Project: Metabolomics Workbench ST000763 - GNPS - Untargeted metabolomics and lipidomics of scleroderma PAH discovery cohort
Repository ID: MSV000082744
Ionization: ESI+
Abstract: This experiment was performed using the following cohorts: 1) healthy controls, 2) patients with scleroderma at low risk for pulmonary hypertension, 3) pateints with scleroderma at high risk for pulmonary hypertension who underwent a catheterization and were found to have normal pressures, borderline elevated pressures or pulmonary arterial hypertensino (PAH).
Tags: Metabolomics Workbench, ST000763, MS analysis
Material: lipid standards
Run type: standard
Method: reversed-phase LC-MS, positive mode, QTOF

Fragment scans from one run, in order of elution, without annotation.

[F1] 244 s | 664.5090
(664.5074 1000)
(655.9960 109)
(173.1534 73)
(115.1108 33)
(175.1313 31)
(117.0884 27)
(59.0513 22)
(233.1720 22)
(231.1906 16)
(298.7399 9)

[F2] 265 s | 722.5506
(722.5513 1000)
(714.0361 73)
(231.1940 64)
(173.1541 63)
(405.3140 32)
(463.3643 30)
(269.7219 26)
(175.1320 26)
(59.0512 21)
(117.0936 19)

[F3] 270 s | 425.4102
(88.0777 1000)
(88.1131 720)
(425.4139 366)
(244.9062 253)
(367.1971 247)
(302.9923 225)
(286.9634 219)
(260.9626 209)
(261.0014 209)
(326.2717 175)

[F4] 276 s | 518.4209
(518.4210 1000)
(100.1124 420)
(83.0839 18)
(88.1141 9)

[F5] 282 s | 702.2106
(702.2112 1000)
(355.0700 487)
(371.1008 478)
(445.1200 359)
(429.0898 312)
(341.0171 210)
(281.0496 153)
(266.9991 122)
(223.0629 115)
(667.1766 92)

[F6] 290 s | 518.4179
(518.4200 1000)
(100.1122 413)

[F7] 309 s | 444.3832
(444.3886 1000)
(399.2516 106)
(217.9682 91)
(427.2989 55)
(100.1140 40)
(112.9173 28)

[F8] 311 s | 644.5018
(644.5023 1000)
(459.2782 222)
(609.4569 149)
(483.3611 58)
(459.2985 48)
(133.0877 48)
(171.1015 39)
(177.1087 18)

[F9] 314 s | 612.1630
(281.0518 1000)
(355.0699 731)
(612.1640 594)
(297.0822 543)
(223.0646 219)
(595.1294 174)
(207.0329 146)
(267.0044 74)
(299.0641 65)
(265.0189 64)

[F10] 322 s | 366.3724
(279.0901 1000)
(88.1128 234)
(201.0437 168)
(366.3745 139)
(223.1083 117)
(282.1830 79)
(100.1092 46)
(88.0774 26)
(102.1250 19)
(324.1510 17)

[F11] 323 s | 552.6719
(552.6708 1000)
(453.3434 260)
(100.1095 109)
(59.0620 91)
(191.1772 18)
(88.1192 12)

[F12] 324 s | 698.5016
(698.5082 1000)
(653.4312 252)
(413.3248 120)
(267.2832 96)
(119.0859 94)
(519.3770 77)
(413.3123 51)
(100.1090 50)
(653.4746 21)

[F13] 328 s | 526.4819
(526.4865 1000)
(100.1136 173)

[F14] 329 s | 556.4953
(371.2284 1000)
(100.1104 364)
(556.4946 301)
(89.0618 120)
(539.3979 116)
(133.0924 96)
(177.1120 89)
(539.4138 64)
(327.2025 60)
(539.4340 39)

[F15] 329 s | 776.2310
(776.2308 1000)
(355.0716 422)
(371.1014 382)
(281.0493 182)
(445.1234 173)
(429.0892 172)
(341.0188 162)
(503.1143 144)
(266.9998 88)
(297.0806 69)

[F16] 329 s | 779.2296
(779.2339 1000)
(372.1013 189)
(744.1947 180)
(355.0750 156)
(356.0677 115)
(358.0644 111)
(357.0663 106)
(374.1039 94)
(371.0995 87)
(373.1105 81)

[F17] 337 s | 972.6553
(972.6503 1000)
(912.5003 568)
(613.5239 284)
(913.5040 39)
(912.5671 31)
(911.5192 25)
(913.4539 19)
(327.3048 19)
(898.4409 18)
(100.1114 16)

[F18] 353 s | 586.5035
(88.1129 1000)
(88.0762 660)
(70.0712 22)
(413.2734 21)

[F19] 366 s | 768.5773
(739.5774 1000)
(680.5035 858)
(681.4720 582)
(88.1149 186)
(119.0849 154)
(279.0936 142)
(556.5289 117)
(556.5012 100)
(88.0774 60)
(88.0834 40)

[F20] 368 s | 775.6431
(717.5908 1000)
(184.0735 248)
(775.6454 157)
(699.5844 11)

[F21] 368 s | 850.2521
(850.2599 1000)
(355.0725 360)
(371.1024 189)
(445.1238 148)
(281.0537 126)
(815.2236 103)
(429.0943 99)
(267.0062 73)
(503.1156 70)
(341.0215 68)

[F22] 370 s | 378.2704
(279.0926 1000)
(378.2693 127)
(201.0445 116)
(257.9737 92)
(256.9520 52)
(100.1123 25)

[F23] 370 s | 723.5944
(723.6018 1000)
(664.5405 371)
(540.5363 183)
(510.5274 46)
(516.5140 42)

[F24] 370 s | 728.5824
(717.5892 1000)
(556.5134 728)
(680.4907 572)
(184.0739 302)
(717.6151 87)
(124.9978 18)

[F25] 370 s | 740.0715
(680.4970 1000)
(556.5074 760)
(681.5013 173)
(557.5074 167)
(740.0652 49)
(681.4677 41)
(294.2771 36)
(534.5342 30)
(146.9807 30)
(86.0980 21)

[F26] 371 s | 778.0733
(719.5967 1000)
(778.0638 316)
(184.0722 235)
(748.0590 169)
(681.4987 149)
(718.5956 109)
(739.5667 106)
(739.5865 103)
(185.0811 81)
(717.5902 61)

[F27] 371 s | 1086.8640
(717.5883 1000)
(1086.8558 570)
(739.5784 479)
(739.5422 128)
(680.4977 122)
(740.5704 104)
(740.5955 87)
(184.0734 61)
(739.6046 52)
(820.1197 37)

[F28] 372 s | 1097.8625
(739.5726 1000)
(1097.8518 454)
(680.5083 183)
(680.4753 46)
(556.4899 31)
(556.4811 27)
(556.5042 19)

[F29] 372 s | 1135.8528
(1135.8668 1000)
(739.5799 708)
(741.5880 125)
(680.5153 60)

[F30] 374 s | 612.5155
(100.1138 1000)
(487.0473 195)
(487.0753 195)
(55.0609 87)

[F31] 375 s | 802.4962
(802.4938 1000)
(715.4592 623)
(532.2361 283)
(445.2020 250)
(579.5319 31)
(223.9733 23)
(463.2115 14)
(668.1760 13)
(389.1840 12)
(668.1486 10)

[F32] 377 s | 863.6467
(579.5360 1000)
(803.4963 455)
(764.5443 428)
(863.6494 364)
(716.4679 291)
(532.2361 95)
(533.2371 88)
(446.2150 50)
(715.4539 38)
(445.1955 33)

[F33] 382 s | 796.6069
(579.5333 1000)
(796.6061 773)
(327.2892 29)

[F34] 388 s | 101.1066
(84.0908 1000)
(56.0609 883)
(59.0631 544)
(55.0573 537)
(83.0851 294)
(54.0435 84)
(60.0440 21)
(60.0503 21)

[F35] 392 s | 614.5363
(88.1140 1000)
(88.0773 791)
(563.3446 220)
(579.3825 206)
(281.0135 196)
(579.3539 100)
(295.0378 79)
(267.0116 57)
(549.3228 49)
(579.4105 33)

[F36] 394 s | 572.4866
(572.4865 1000)
(100.1123 25)
(537.1609 17)
(252.9855 12)
(414.2809 10)
(185.1590 7)

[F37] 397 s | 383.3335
(383.3292 1000)
(339.0070 178)
(81.0723 47)
(284.1653 40)
(278.9999 40)
(322.9984 32)
(218.9537 26)
(180.9739 24)
(174.9201 16)
(172.9785 16)

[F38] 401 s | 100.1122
(55.0574 1000)
(83.0874 707)
(100.1137 686)
(53.0412 42)

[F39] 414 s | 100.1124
(55.0576 1000)
(83.0875 755)
(100.1139 736)
(53.0416 38)

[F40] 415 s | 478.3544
(88.1143 1000)
(88.0771 455)
(70.0668 40)
(391.2829 38)
(149.0228 23)

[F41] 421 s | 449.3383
(449.3374 1000)
(59.0627 282)
(350.3391 114)
(389.0186 96)
(224.9527 58)
(389.0297 38)
(389.1383 38)
(388.8585 10)

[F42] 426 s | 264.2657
(143.0537 1000)
(204.1193 896)
(102.9684 742)
(138.0649 246)

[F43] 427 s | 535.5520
(265.2722 1000)
(264.2697 981)
(517.5186 220)
(283.2829 139)
(282.2798 121)
(253.2717 92)
(252.2689 88)
(505.5216 63)
(271.2809 24)
(270.2822 20)

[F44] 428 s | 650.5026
(650.5064 1000)
(334.2430 386)
(534.5223 124)
(572.4745 69)
(394.2604 36)
(264.2696 29)
(504.5177 24)
(307.2274 19)

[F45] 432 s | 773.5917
(762.5959 1000)
(579.5315 554)
(184.0718 319)
(773.5933 242)
(725.5256 176)
(725.4677 88)
(478.1753 71)
(762.6352 60)
(601.5159 40)

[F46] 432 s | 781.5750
(781.5704 1000)
(492.3477 178)
(492.3300 133)
(579.5353 83)
(646.4294 44)
(646.4510 44)

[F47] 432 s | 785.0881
(725.5095 1000)
(601.5178 561)
(579.5329 392)
(146.9810 120)
(726.5164 98)
(785.0870 97)
(602.5143 76)
(455.2503 42)

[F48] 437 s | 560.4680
(560.4689 1000)
(461.2071 11)
(100.1114 10)

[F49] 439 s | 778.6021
(778.6110 1000)
(579.5347 467)
(720.5568 302)
(743.6265 71)
(473.3269 45)
(593.5588 32)
(580.5392 27)
(59.0615 22)
(713.5850 19)
(761.6389 19)

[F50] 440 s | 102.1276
(102.1298 1000)
(60.0478 480)
(60.0843 108)
(58.0681 55)
(74.0993 42)
(72.0831 17)
(59.9038 12)
(58.0760 9)
(57.0758 9)
(59.0649 9)

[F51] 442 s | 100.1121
(55.0576 1000)
(100.1144 664)
(83.0878 655)
(53.0421 43)

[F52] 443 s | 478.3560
(88.1135 1000)
(478.3558 412)
(88.0766 243)
(88.0888 77)

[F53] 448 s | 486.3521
(486.3503 1000)
(88.1121 498)
(260.0108 400)
(217.9706 328)
(426.0770 265)
(399.2414 171)
(199.0753 145)
(172.9803 135)
(322.0237 92)
(399.2583 68)

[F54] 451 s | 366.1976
(279.0923 1000)
(88.1167 228)
(348.9774 194)
(223.0927 156)
(201.0409 123)
(201.9576 74)
(366.1930 50)
(314.9333 46)

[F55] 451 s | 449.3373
(449.3371 1000)
(59.0630 478)
(345.0304 53)
(388.9438 34)
(389.0189 34)

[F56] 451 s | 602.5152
(602.5225 1000)
(88.1125 723)
(88.0771 457)
(100.1141 49)
(70.0671 31)

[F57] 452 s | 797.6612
(797.6658 1000)
(737.4238 858)
(737.4657 216)
(664.4469 198)
(527.2136 134)
(737.3946 125)
(132.1348 106)
(607.4034 91)
(737.5282 83)
(764.5291 76)

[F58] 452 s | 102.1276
(102.1298 1000)
(60.0474 524)
(60.0839 112)
(58.0684 100)
(74.0995 50)
(72.0806 19)
(57.0752 16)
(74.0669 6)

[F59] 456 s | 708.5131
(708.5132 1000)
(663.4551 639)
(607.3929 317)
(551.3316 281)
(495.2685 149)
(607.4233 37)
(439.1934 24)
(383.1549 9)

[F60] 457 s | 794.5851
(132.1403 1000)
(699.2762 416)
(367.3337 318)
(699.2458 219)
(385.3502 195)
(609.5825 184)
(446.9843 140)
(759.3666 137)
(758.4684 137)
(447.0060 70)
